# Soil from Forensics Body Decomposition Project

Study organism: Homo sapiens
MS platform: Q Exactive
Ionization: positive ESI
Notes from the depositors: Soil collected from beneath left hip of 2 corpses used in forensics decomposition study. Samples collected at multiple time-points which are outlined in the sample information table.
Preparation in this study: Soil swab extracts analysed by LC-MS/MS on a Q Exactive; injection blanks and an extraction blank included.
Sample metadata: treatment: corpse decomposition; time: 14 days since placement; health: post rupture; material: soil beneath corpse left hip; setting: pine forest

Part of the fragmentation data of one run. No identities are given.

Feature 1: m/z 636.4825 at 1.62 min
Small (≤ 15 %)	77.067,86.098,114.067,124.088,130.124,172.135,224.069,265.168,280.168,283.102,328.190,345.099,437.661,530.746,625.128
Large (> 15 %)	110.073,156.077,178.061,190.146,196.096,310.179,311.172,323.144,333.159

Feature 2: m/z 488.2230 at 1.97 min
Small (≤ 15 %)	86.097,302.150,320.160,338.171
Large (> 15 %)	136.051,356.181,357.184

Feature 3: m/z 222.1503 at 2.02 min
Small (≤ 15 %)	86.097,95.086,106.065,141.091,176.143,205.142,215.059
Large (> 15 %)	159.101,204.138,222.149

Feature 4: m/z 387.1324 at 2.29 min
Small (≤ 15 %)	98.097,201.123,232.057,294.181
Large (> 15 %)	213.043,231.054,249.064,387.132

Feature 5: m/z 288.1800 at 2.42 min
Large (> 15 %)	81.070,82.066,84.081,86.061,86.097,93.070,95.087,97.065,98.060,100.076,102.093,105.070,107.087,109.101,116.071,121.101,125.096,128.071,130.050,142.086,142.123,149.096,154.122,171.076,172.133,174.076,193.097,201.066,209.117,210.149,226.144,242.175,252.163,254.139,270.174,270.211

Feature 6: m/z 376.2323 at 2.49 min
Small (≤ 15 %)	95.086,118.086,121.065,121.101,128.071,130.123,149.096,152.107,166.122,172.133,246.170,254.215,294.206,312.215
Large (> 15 %)	81.070,86.097,88.076,98.060,109.101,116.071,125.096,132.102,146.081,162.076,170.117,184.133,188.128,202.144,227.081,253.179,270.206,322.201,330.226,340.212,358.227,376.237

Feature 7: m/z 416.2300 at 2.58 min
Small (≤ 15 %)	86.097,173.128,188.118,197.071,227.081,243.113,245.091,245.111,387.202,416.226
Large (> 15 %)	215.081,216.085,244.108

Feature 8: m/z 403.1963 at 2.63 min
Small (≤ 15 %)	84.081,86.061,86.097,118.050,124.076,140.068,157.061,159.112,215.082
Large (> 15 %)	227.081,245.092,246.095

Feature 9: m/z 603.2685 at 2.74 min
Small (≤ 15 %)	246.073,264.083
Large (> 15 %)	227.058,245.069,263.080,415.163,416.167

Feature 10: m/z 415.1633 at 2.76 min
Small (≤ 15 %)	246.073,264.083
Large (> 15 %)	227.059,245.069,263.080,415.163

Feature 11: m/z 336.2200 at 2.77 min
Small (≤ 15 %)	114.066,206.165,222.148,234.160,253.174,272.200,278.175,288.195,290.211,300.195,301.198,319.209,320.191
Large (> 15 %)	252.170,306.206,318.206,336.216

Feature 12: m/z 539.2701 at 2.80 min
Small (≤ 15 %)	84.081,86.097,95.061,110.071,156.077,297.063,302.149,316.165,320.160,334.176,337.176,339.174,340.185,354.199,380.181,385.178,386.188,394.197,400.202,406.159,453.167,467.185,493.265
Large (> 15 %)	338.171,352.186,353.190,384.175,398.192,399.195,452.164,466.182,539.269

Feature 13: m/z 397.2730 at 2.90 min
Small (≤ 15 %)	86.099,105.073,114.069,177.142,195.099,223.145,229.074,245.050,245.072,343.242,354.227,360.216,362.254,378.227
Large (> 15 %)	361.250,379.260,380.264,397.270

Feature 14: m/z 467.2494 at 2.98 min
Small (≤ 15 %)	110.071,123.055,124.039,141.066,265.154,312.155,324.144,352.149,380.144,395.164
Large (> 15 %)	266.150,280.165,281.169,326.171,327.174,394.160,467.248

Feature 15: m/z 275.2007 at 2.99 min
Small (≤ 15 %)	79.055,86.097,97.102,99.081,105.037,117.070,121.065,135.080,145.101,149.096,159.117,161.096,169.101,173.135,187.112,189.112,191.143,239.180
Large (> 15 %)	81.070,91.055,93.070,95.086,105.070,107.086,109.101,119.086,121.101,123.081,125.096,131.086,133.101,147.117,177.130,253.055,257.190,275.200

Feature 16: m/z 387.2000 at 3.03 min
Small (≤ 15 %)	90.055,172.060,173.128,197.071
Large (> 15 %)	178.032,215.081,216.085

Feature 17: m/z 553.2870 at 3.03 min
Small (≤ 15 %)	316.165,337.175,354.201,394.197,420.176,424.170,467.185
Large (> 15 %)	334.176,352.186,353.190,398.192,399.195,466.181,553.286

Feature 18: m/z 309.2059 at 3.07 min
Large (> 15 %)	79.055,81.070,83.086,91.055,93.070,95.050,95.086,97.102,99.081,105.070,107.086,108.045,109.065,109.101,111.081,119.086,121.101,123.080,125.096,131.086,133.101,135.080,135.117,137.046,137.096,139.112,145.101,149.096,156.011,156.077,163.112,273.184,275.200,290.211,291.195,293.211

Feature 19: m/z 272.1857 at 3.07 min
Large (> 15 %)	81.070,83.086,84.081,85.065,86.097,93.070,95.086,97.102,100.076,107.086,109.101,110.098,121.065,125.096,131.087,132.102,140.107,145.101,149.132,158.060,158.117,184.097,186.149,191.107,194.154,196.169,210.149,212.165,219.138,227.180,228.196,236.165,236.201,254.179,254.215,255.179

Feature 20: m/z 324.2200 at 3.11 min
Small (≤ 15 %)	289.202,289.232,303.111,307.243
Large (> 15 %)	288.195,306.206,307.214,324.224

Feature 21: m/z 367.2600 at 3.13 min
Small (≤ 15 %)	81.071,195.102,209.118,331.237,333.210
Large (> 15 %)	349.207,349.256,350.258,351.222

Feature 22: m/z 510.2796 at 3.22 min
Small (≤ 15 %)	114.066,222.160,269.168,492.269,493.271
Large (> 15 %)	250.155,251.158,268.165,510.279

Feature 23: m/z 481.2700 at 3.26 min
Small (≤ 15 %)	265.154,282.181,322.176,328.185,352.149,395.164,396.175
Large (> 15 %)	280.165,281.169,326.171,327.174,394.160,481.265

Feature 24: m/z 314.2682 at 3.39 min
Small (≤ 15 %)	79.055,86.097,99.081,105.070,111.117,119.086,125.096,129.147,133.101,147.117,149.132,175.148,214.180,261.221,280.234
Large (> 15 %)	81.070,83.086,86.061,93.070,95.086,97.102,100.112,107.086,109.101,121.101,123.117,128.143,135.117,156.175,158.154,168.138,186.149,279.231,280.190,296.258,314.267

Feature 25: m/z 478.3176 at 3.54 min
Small (≤ 15 %)	137.046,152.057,250.155,268.165,442.295,443.297,461.309,462.318
Large (> 15 %)	460.305,478.316

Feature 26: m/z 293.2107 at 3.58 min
Large (> 15 %)	79.055,81.070,83.086,91.055,93.070,95.050,95.086,97.065,97.102,99.081,105.070,107.086,109.101,119.086,121.101,123.081,125.096,131.086,133.101,135.117,137.096,145.101,147.117,149.096,151.112,159.117,161.132,163.112,165.127,177.127,189.112,257.190,275.200,276.203,277.215,293.209

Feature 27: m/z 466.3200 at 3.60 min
Small (≤ 15 %)	95.086,109.101,122.068,181.105,189.112,281.194,448.307
Large (> 15 %)	121.065,180.102,280.190,466.317

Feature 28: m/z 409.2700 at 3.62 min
Small (≤ 15 %)	81.045,81.070,83.086,84.081,86.097,93.070,95.061,95.086,97.102,109.102,111.081,114.066,121.101,124.059,125.096,142.070,166.122,204.175,222.112,222.185,239.211,293.220,367.295,391.257,392.258
Large (> 15 %)	123.055,141.066,409.267

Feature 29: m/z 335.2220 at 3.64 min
Large (> 15 %)	79.055,81.070,83.086,91.055,93.070,95.050,95.086,97.065,99.081,105.070,107.086,109.065,109.101,117.070,119.086,121.065,121.101,123.081,131.086,133.101,135.081,137.096,139.075,141.127,145.101,147.080,147.117,149.096,151.112,165.091,176.070,299.200,301.221,317.217,318.214,319.235

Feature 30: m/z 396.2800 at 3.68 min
Small (≤ 15 %)	79.056,81.071,83.087,84.082,86.062,86.098,93.071,95.087,97.103,98.098,99.082,101.061,105.072,107.087,109.103,121.067,121.103,125.098,137.098,180.141,182.157,190.162,200.204,208.137,226.148,254.179,268.196,293.217,296.222,334.280,377.281,378.273
Large (> 15 %)	112.077,212.168,278.216,396.283

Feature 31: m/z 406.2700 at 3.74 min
Small (≤ 15 %)	79.055,81.070,83.086,91.055,93.070,95.061,95.086,105.070,107.086,109.101,112.087,119.086,121.101,130.050,131.086,133.101,137.095,145.101,147.117,148.060,176.070,193.153,234.161,265.174,292.165,353.247,360.264,371.258,388.255,390.270
Large (> 15 %)	114.066,192.149,220.145,264.170,389.270,406.268

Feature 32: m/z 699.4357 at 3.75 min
Small (≤ 15 %)	229.074,247.085,287.116,333.173,352.187,388.208,699.435
Large (> 15 %)	269.106,351.184,369.194,370.197,387.205

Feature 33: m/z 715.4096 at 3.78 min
Small (≤ 15 %)	227.036,229.052,246.050,257.083,273.042,275.057,286.080,350.149,368.159,369.194,386.168,387.166
Large (> 15 %)	245.047,267.067,268.070,285.078,349.146,367.156,385.165

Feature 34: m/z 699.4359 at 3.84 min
Small (≤ 15 %)	247.085,333.173,351.183,353.229,387.205,699.437
Large (> 15 %)	229.075,369.194,370.197

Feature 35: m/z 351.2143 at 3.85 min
Small (≤ 15 %)	79.055,81.070,83.086,86.097,91.055,93.070,95.086,97.102,105.070,107.086,109.101,121.065,121.101,125.097,133.103,134.096,137.096,154.123,180.102,181.107,195.099,275.201,292.227,293.210,310.236,332.188,333.205,334.207,334.244
Large (> 15 %)	351.214

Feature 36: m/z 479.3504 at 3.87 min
Small (≤ 15 %)	443.327,463.345
Large (> 15 %)	461.337,462.340,479.349

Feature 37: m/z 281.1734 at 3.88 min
Small (≤ 15 %)	137.096,145.101
Large (> 15 %)	79.056,81.072,83.087,91.056,93.072,95.087,105.071,107.086,109.101,114.066,119.086,121.101,131.085,133.101,135.080,135.117,143.085,147.080,149.096,161.096,185.132,189.163,199.148,217.158,221.153,227.143,235.169,245.153,246.157,250.191,263.164,264.166,264.197,281.172

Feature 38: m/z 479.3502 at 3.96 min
Small (≤ 15 %)	310.237,443.327,463.351
Large (> 15 %)	461.337,462.340,479.349

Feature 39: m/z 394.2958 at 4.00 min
Small (≤ 15 %)	79.055,81.070,83.086,91.055,93.070,95.086,97.102,99.081,100.076,105.070,107.086,109.101,114.066,119.086,121.101,125.096,126.128,133.101,150.128,151.112,173.119,179.106,185.117,189.114,197.117,277.221,283.227,293.217,294.242,341.203,349.285,358.274,375.302,376.304,377.286
Large (> 15 %)	394.295

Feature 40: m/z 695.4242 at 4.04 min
Small (≤ 15 %)	81.072,110.074,114.068,121.067,123.058,140.109,156.079,211.094,229.074,247.085,251.098,267.091,270.109,271.088,287.117,347.159,352.218,366.174,370.197,371.181,384.182,385.193,540.332,677.402
Large (> 15 %)	269.106,285.101,349.200,350.200,351.216,353.230,365.168,367.212,368.215,369.191,383.181,387.205
